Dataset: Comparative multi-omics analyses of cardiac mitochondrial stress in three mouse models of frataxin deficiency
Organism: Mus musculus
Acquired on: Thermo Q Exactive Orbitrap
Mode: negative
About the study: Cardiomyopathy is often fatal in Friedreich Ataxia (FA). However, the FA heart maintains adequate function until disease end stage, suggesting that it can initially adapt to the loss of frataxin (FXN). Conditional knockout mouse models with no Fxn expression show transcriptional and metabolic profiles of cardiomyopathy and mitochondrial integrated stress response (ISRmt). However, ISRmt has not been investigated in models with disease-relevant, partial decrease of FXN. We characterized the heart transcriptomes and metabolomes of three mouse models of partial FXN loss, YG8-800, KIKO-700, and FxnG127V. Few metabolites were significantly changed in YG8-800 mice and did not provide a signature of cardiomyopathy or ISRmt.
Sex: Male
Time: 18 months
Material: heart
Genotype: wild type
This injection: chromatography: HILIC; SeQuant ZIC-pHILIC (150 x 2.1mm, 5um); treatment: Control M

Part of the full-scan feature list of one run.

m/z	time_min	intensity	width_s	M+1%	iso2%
99.045	11.93	3.5e4	74	-	-
237.124	11.93	2.9e4	53	-	-
540.052	11.93	2.7e4	26	-	-
116.972	11.93	2.6e4	8	-	-
248.983	11.95	1.1e5	13	-	-
182.046	11.95	5.2e4	124	-	-
212.962	11.95	3.5e4	8	-	-
119.030	11.95	2.0e4	24	-	-
300.049	11.97	1.1e5	20	-	-
554.113	11.97	7.5e4	5	-	-
351.069	11.97	7.1e4	8	-	-
228.965	11.97	3.6e4	8	-	-
318.059	11.97	3.1e4	8	-	-
480.112	11.97	2.9e4	5	-	-
476.091	11.97	2.7e4	5	-	-
419.062	11.97	2.5e4	9	-	-
190.966	11.97	1.8e4	44	-	-
518.069	11.99	1.6e5	14	-	-
478.090	11.99	9.6e4	14	-	-
334.007	11.99	7.1e4	15	-	-
472.062	11.99	5.9e4	9	-	-
328.995	11.99	5.5e4	15	-	-
384.976	11.99	5.4e4	11	-	-
112.015	11.99	4.9e4	64	-	-
261.001	11.99	4.7e4	18	-	-
222.015	11.99	4.5e4	24	-	-
558.997	11.99	4.1e4	12	-	-
296.021	11.99	3.5e4	15	-	-
614.123	11.99	2.9e4	5	-	-
348.909	11.99	2.7e4	9	-	-
148.015	11.99	2.5e4	43	-	-
158.126	11.99	2.4e4	228	-	-
217.119	11.99	2.1e4	10	-	-
112.056	11.99	2.0e4	15	-	-
144.045	11.99	2.0e4	19	-	-
529.117	11.99	1.9e4	5	-	-
258.038	12.01	1.2e5	15	-	-
468.032	12.01	7.4e4	14	-	-
486.043	12.01	6.5e4	19	-	-
506.021	12.01	5.6e4	12	-	-
